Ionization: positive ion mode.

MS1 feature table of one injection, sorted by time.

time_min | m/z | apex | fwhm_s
11.96 | 381.355 | 2.1e1 | 4
11.96 | 434.240 | 1.1e1 | 6
11.97 | 498.407 | 4.8e1 | 6
11.97 | 101.014 | 8.1e0 | 3
11.97 | 313.242 | 4.6e1 | 7
11.97 | 143.966 | 4.2e1 | 6
11.97 | 184.992 | 4.1e1 | 16
11.97 | 182.989 | 2.7e1 | 2
11.98 | 411.369 | 3.0e1 | 8
11.98 | 327.268 | 9.1e0 | 5
11.99 | 158.969 | 2.9e1 | 10
11.99 | 507.275 | 2.1e1 | 11
11.99 | 436.299 | 1.4e1 | 3
11.99 | 499.402 | 1.3e1 | 4
12.00 | 149.959 | 7.3e0 | 4
12.01 | 140.960 | 8.3e0 | 4
12.01 | 586.449 | 8.1e0 | 4
12.02 | 115.969 | 2.5e1 | 14
12.02 | 433.244 | 3.9e1 | 3
12.02 | 572.438 | 2.4e1 | 7
12.03 | 437.356 | 1.8e1 | 3
12.03 | 100.014 | 9.1e0 | 4
12.04 | 441.374 | 2.7e1 | 12
12.04 | 459.347 | 2.3e1 | 4
12.04 | 381.344 | 2.0e1 | 7
12.04 | 399.258 | 1.9e1 | 4
12.05 | 436.284 | 1.5e1 | 5
12.06 | 349.301 | 3.2e1 | 9
12.06 | 393.335 | 2.9e1 | 4
12.06 | 137.970 | 1.4e1 | 13
12.06 | 577.409 | 8.1e0 | 4
12.07 | 115.964 | 1.8e1 | 3
12.07 | 163.998 | 7.1e0 | 5
12.08 | 313.249 | 3.1e1 | 3
12.08 | 128.960 | 1.9e1 | 10
12.08 | 597.312 | 1.8e1 | 4
12.08 | 512.430 | 1.7e1 | 3
12.08 | 394.356 | 2.6e1 | 4
12.08 | 117.965 | 1.1e1 | 6
12.08 | 469.396 | 1.0e1 | 6
12.08 | 101.072 | 9.1e0 | 3
12.09 | 305.274 | 1.4e1 | 3
12.09 | 581.336 | 1.1e1 | 4
12.10 | 182.978 | 3.0e1 | 5
12.10 | 438.390 | 1.9e1 | 3
12.10 | 518.341 | 1.5e1 | 7
12.10 | 367.324 | 1.4e1 | 7
12.10 | 269.206 | 1.1e1 | 3
12.11 | 371.294 | 5.1e1 | 9
12.11 | 140.996 | 2.1e1 | 8
12.11 | 488.362 | 1.0e1 | 4
12.11 | 472.366 | 9.1e0 | 7
12.12 | 484.399 | 5.6e1 | 3
12.12 | 371.286 | 4.8e1 | 5
12.13 | 455.301 | 4.1e1 | 4
12.13 | 489.361 | 3.0e1 | 3
12.13 | 468.389 | 2.7e1 | 3
12.13 | 367.331 | 1.9e1 | 6
12.13 | 243.898 | 1.4e1 | 6
12.13 | 100.013 | 1.2e1 | 4
12.13 | 489.348 | 3.1e1 | 4
12.13 | 112.523 | 2.5e1 | 7
12.13 | 261.235 | 1.6e1 | 4
12.13 | 102.097 | 1.2e1 | 10
12.13 | 140.953 | 8.4e0 | 5
12.14 | 580.326 | 1.3e1 | 3
12.15 | 184.996 | 3.6e1 | 4
12.15 | 393.327 | 3.0e1 | 7
12.17 | 480.315 | 2.6e1 | 10
12.17 | 438.397 | 1.1e1 | 6
12.17 | 101.509 | 1.1e1 | 5
12.17 | 544.329 | 8.1e0 | 4
12.17 | 169.991 | 7.1e0 | 6
12.18 | 396.340 | 5.4e1 | 3
12.18 | 261.224 | 9.2e0 | 6
12.18 | 289.646 | 9.1e0 | 6
12.18 | 101.008 | 7.1e0 | 5
12.19 | 349.306 | 4.1e1 | 14
12.19 | 155.009 | 2.0e1 | 5
12.19 | 223.997 | 1.6e1 | 3
12.19 | 425.368 | 1.5e1 | 5
12.19 | 467.339 | 9.1e0 | 3
12.19 | 371.288 | 3.8e1 | 8
12.19 | 201.014 | 1.5e1 | 5
12.19 | 512.434 | 1.0e1 | 4
12.20 | 423.346 | 4.1e1 | 2
12.20 | 393.334 | 2.3e1 | 6
12.21 | 394.353 | 2.3e1 | 5
12.22 | 138.980 | 1.1e1 | 5
12.23 | 101.012 | 9.1e0 | 3
12.24 | 488.359 | 1.2e1 | 4
12.24 | 101.072 | 9.1e0 | 3
12.25 | 512.423 | 8.7e0 | 3
12.25 | 532.392 | 8.1e0 | 4
12.26 | 327.266 | 1.6e1 | 3
12.27 | 507.277 | 8.1e0 | 5
12.28 | 305.278 | 1.4e1 | 13
12.29 | 241.893 | 2.2e1 | 8
12.29 | 112.964 | 9.1e0 | 4
12.30 | 112.520 | 2.0e1 | 7
